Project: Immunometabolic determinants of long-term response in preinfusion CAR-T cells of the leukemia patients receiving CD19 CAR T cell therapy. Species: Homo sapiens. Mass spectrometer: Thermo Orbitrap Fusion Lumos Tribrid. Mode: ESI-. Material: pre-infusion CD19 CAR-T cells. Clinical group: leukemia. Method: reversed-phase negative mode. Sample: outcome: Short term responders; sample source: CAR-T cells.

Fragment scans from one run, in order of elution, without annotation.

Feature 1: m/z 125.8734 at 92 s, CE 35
strong (>30%): 125.873
medium (5-30%): 56.974
weak (<5%): 116.094

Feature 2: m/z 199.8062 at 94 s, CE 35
strong (>30%): 162.839 164.836 199.805
medium (5-30%): 93.909 109.904 137.899

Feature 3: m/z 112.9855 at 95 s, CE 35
strong (>30%): 68.995
weak (<5%): 112.985

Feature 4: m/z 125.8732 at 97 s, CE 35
strong (>30%): 68.143 71.701 73.442 77.422 84.172 110.482 125.873

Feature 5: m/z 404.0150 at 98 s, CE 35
strong (>30%): 78.959 96.969 346.055
medium (5-30%): 134.047 150.980 211.000 368.037 404.013
weak (<5%): 138.980 192.990

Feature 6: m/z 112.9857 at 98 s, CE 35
strong (>30%): 68.995
weak (<5%): 112.985

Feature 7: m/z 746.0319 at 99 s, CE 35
strong (>30%): 479.945 746.036
medium (5-30%): 230.857 247.860 248.868 272.867 285.945 344.889 347.902 365.912 416.981 478.938 496.948 497.956 728.026
weak (<5%): 134.048 214.861 281.924 286.883 289.870 326.878 346.057

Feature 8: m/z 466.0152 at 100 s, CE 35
strong (>30%): 78.959 346.055
medium (5-30%): 96.969 134.047 198.917 211.000 466.013
weak (<5%): 138.979 150.980

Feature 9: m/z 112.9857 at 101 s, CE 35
strong (>30%): 68.995
weak (<5%): 112.985

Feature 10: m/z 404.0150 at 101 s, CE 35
strong (>30%): 78.959 346.055
medium (5-30%): 96.969 134.047 211.000 368.037 404.013
weak (<5%): 138.979 150.980 192.990

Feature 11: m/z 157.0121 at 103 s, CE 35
strong (>30%): 89.024
weak (<5%): 78.959 96.969 125.873

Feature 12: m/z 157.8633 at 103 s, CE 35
strong (>30%): 89.024 125.873 157.863
medium (5-30%): 90.027 122.894
weak (<5%): 113.060

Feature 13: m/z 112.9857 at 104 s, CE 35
strong (>30%): 68.995
weak (<5%): 112.985

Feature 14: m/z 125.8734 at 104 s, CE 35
strong (>30%): 125.873
weak (<5%): 67.945 97.086 98.024 100.883 113.930

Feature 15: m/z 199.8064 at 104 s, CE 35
strong (>30%): 162.839 164.836 199.805
medium (5-30%): 93.909 109.904 137.899
weak (<5%): 78.959 99.926 114.951

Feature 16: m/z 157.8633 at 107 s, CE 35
strong (>30%): 89.024 125.873 157.863
medium (5-30%): 90.027 122.894

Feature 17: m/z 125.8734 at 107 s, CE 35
strong (>30%): 125.873
medium (5-30%): 59.963 79.888

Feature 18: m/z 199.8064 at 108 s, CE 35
strong (>30%): 162.839 164.835 199.804
medium (5-30%): 93.909 109.903 137.899
weak (<5%): 99.925 110.910 114.951 115.951 125.873

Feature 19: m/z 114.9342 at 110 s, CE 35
strong (>30%): 97.931 114.934

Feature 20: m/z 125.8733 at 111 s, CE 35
strong (>30%): 125.873
medium (5-30%): 65.892

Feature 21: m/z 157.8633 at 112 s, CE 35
strong (>30%): 125.873 157.863
medium (5-30%): 122.894
weak (<5%): 58.030 59.055 71.881 89.024 113.061

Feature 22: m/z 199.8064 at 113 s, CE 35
strong (>30%): 162.839 164.836 199.805
medium (5-30%): 93.909 109.904 137.899
weak (<5%): 110.911 114.951 115.951

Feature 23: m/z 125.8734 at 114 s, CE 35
strong (>30%): 125.873
medium (5-30%): 50.920 52.029 56.915 69.034 82.041 101.871

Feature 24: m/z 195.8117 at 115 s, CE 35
strong (>30%): 160.842
medium (5-30%): 195.811
weak (<5%): 89.021 113.021

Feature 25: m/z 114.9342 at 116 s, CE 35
strong (>30%): 97.931 114.934
weak (<5%): 59.014

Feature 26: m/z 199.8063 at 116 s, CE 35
strong (>30%): 162.838 164.835 199.804
medium (5-30%): 93.909 109.903 137.898
weak (<5%): 99.925 110.910 114.951 115.951

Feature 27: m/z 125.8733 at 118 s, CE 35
strong (>30%): 125.873
medium (5-30%): 70.945 80.105 109.850

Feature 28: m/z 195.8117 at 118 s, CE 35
strong (>30%): 160.842
medium (5-30%): 88.015 88.048 89.021 112.015 113.021 114.027 195.811
weak (<5%): 60.053 61.059 87.042 89.054 90.027 158.846

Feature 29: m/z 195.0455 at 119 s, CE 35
strong (>30%): 88.015 88.048 89.021 112.015 113.021 114.027 160.842
medium (5-30%): 60.053 61.059 87.042 89.054 90.027 132.038 195.044
weak (<5%): 59.047 67.019 68.025 69.031 104.929 131.032 132.935 133.044

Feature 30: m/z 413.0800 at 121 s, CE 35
strong (>30%): 113.021 195.044
medium (5-30%): 88.048 89.021 112.015 114.027
weak (<5%): 88.015 89.054 132.038 177.034 413.078

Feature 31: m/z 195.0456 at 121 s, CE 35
strong (>30%): 78.959 88.015 88.048 89.021 91.025 112.015 113.021 114.027 115.025 116.031
medium (5-30%): 59.047 60.053 61.059 87.042 89.054 90.019 90.027 90.052 91.058 92.031 114.019 116.928

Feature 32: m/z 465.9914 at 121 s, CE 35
strong (>30%): 221.035 288.014 332.004
medium (5-30%): 133.997 159.976 176.979 177.046 204.974 221.976 261.969 267.991 375.994
weak (<5%): 160.984 177.987 203.966 265.025 272.020 306.025 311.982 316.009 359.999 422.000

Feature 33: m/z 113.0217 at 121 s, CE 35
strong (>30%): 68.995
medium (5-30%): 113.021
weak (<5%): 67.019

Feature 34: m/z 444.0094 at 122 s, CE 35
strong (>30%): 133.997 159.976 160.984 178.053 179.056 203.966 204.973 232.969 266.033 267.035 293.015
medium (5-30%): 135.001 149.992 160.978 187.971 205.976 222.043 222.984 223.046 292.012 311.025 338.990

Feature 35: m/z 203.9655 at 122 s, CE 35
strong (>30%): 89.941 115.986 133.997 149.992
medium (5-30%): 103.920 103.987 117.936 127.920 131.981 159.976 168.002 180.941
weak (<5%): 58.974

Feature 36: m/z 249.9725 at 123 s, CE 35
strong (>30%): 133.997 149.992 159.976
medium (5-30%): 89.941 115.986 118.002 126.004 127.920 131.981 168.002 193.981 203.966
weak (<5%): 148.067 160.077

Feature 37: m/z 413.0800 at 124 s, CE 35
strong (>30%): 113.021 195.044
medium (5-30%): 88.048 89.021 112.015 114.027
weak (<5%): 88.015 89.054 132.038 177.034 413.078

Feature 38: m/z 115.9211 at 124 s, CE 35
strong (>30%): 99.925 115.920
weak (<5%): 72.045 74.024 83.930 89.014 98.025

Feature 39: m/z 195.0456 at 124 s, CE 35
strong (>30%): 88.015 88.048 89.021 112.015 113.021 114.027
medium (5-30%): 60.053 61.059 87.042 89.054 90.027 132.038 195.044
weak (<5%): 59.047 68.025 69.031 87.009 111.009 131.032 133.044

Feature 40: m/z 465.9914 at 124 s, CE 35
strong (>30%): 221.035 288.014 332.004
medium (5-30%): 133.997 159.976 176.979 177.045 204.973 221.976 261.969 375.994
weak (<5%): 160.984 177.986 203.966 265.025 267.991 272.019 306.025 311.981 316.009 359.999 422.000

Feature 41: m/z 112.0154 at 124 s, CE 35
strong (>30%): 67.019 112.015
medium (5-30%): 50.447 52.676 55.120 59.442 68.025 71.645 100.719

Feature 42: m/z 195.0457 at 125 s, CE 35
strong (>30%): 89.021 90.024 113.018 114.024 115.031
medium (5-30%): 60.053 61.056 87.042 88.015 88.045 88.048 89.018 89.051 89.054 90.058 91.031 112.015 113.021 133.041
weak (<5%): 61.059 62.063 160.842

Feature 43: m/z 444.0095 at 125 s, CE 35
strong (>30%): 133.997 159.976 160.984 178.053 179.056 203.966 204.972 232.968 266.032 267.035 293.014
medium (5-30%): 135.000 149.992 160.978 187.971 205.976 222.042 222.983 223.046 292.011 311.024 338.990

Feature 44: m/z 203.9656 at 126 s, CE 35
strong (>30%): 89.941 115.986 133.997 149.992 159.976
medium (5-30%): 87.925 99.958 103.920 114.009 123.877 127.920 131.981 157.886 168.002
weak (<5%): 99.925

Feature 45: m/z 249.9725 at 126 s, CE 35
strong (>30%): 89.940 133.997 149.992 159.976
medium (5-30%): 77.057 104.928 106.027 115.986 118.002 127.920 131.981 152.009 168.002 171.953 177.987 203.965

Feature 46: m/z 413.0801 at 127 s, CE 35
strong (>30%): 113.021 195.044
medium (5-30%): 88.015 88.048 89.021 112.015 114.027
weak (<5%): 89.054 132.038

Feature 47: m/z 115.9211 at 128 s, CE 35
strong (>30%): 99.925 115.920
medium (5-30%): 74.024
weak (<5%): 72.045 83.931 89.014

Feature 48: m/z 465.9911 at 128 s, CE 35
strong (>30%): 221.035 288.015 332.005
medium (5-30%): 133.997 159.976 160.984 176.979 204.974 221.976 261.969 375.995
weak (<5%): 160.952 177.045 195.056 212.954 265.025 267.992 311.981 316.010 360.000 422.001 453.327

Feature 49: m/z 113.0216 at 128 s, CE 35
strong (>30%): 68.995

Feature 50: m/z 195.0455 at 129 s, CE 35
strong (>30%): 88.015 88.048 89.021 112.015 113.021 114.027
medium (5-30%): 60.053 61.059 87.042 89.054 90.027 132.038 160.842 195.044
weak (<5%): 59.047 68.025 69.031 87.009 104.929 111.009 131.032 133.044

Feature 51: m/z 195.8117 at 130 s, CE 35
strong (>30%): 89.021 113.021 114.027 160.841
medium (5-30%): 60.053 61.059 87.042 88.015 88.048 89.054 90.027 112.015 115.030 132.038 195.810
weak (<5%): 59.047 68.025 87.008 89.051 90.024 158.846

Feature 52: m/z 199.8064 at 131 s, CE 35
strong (>30%): 162.839 164.836 199.805
medium (5-30%): 93.909 109.903 137.899
weak (<5%): 59.014 99.926 110.911 110.933 114.951 115.951 125.873 142.946

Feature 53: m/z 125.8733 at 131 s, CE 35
strong (>30%): 125.873
medium (5-30%): 125.035 126.019 126.031

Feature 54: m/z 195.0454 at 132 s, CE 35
strong (>30%): 88.048 89.021 112.015 113.021 114.027 160.842
medium (5-30%): 60.053 61.059 87.042 88.015 89.054 90.027 104.929 132.038 132.935 195.045
weak (<5%): 59.047 68.025 96.969 130.992 131.032 133.044

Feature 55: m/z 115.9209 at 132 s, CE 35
strong (>30%): 99.925 115.920
medium (5-30%): 74.024 89.014
weak (<5%): 72.045 83.931 98.024

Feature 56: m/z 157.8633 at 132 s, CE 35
strong (>30%): 125.873 157.863
medium (5-30%): 122.894
weak (<5%): 57.034 74.939 96.005 97.066 113.061

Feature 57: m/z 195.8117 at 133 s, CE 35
strong (>30%): 160.842
medium (5-30%): 88.015 88.048 89.021 112.015 113.021 114.027 195.810
weak (<5%): 60.053 61.059 87.042 89.054 90.027 115.030 132.038

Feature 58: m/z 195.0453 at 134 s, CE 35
strong (>30%): 88.048 89.021 112.015 113.021 114.027 160.841
medium (5-30%): 60.053 61.059 87.042 88.015 89.054 90.027 104.929 132.038 132.935 195.044
weak (<5%): 67.019 68.025 78.959 96.969 111.008 130.992

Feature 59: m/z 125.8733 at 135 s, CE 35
strong (>30%): 125.873
medium (5-30%): 53.950 58.064

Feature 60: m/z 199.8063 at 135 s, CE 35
strong (>30%): 162.838 164.835 199.804
medium (5-30%): 93.909 109.903 110.910 137.898
weak (<5%): 66.944 99.925 114.951 115.951 142.946 154.900
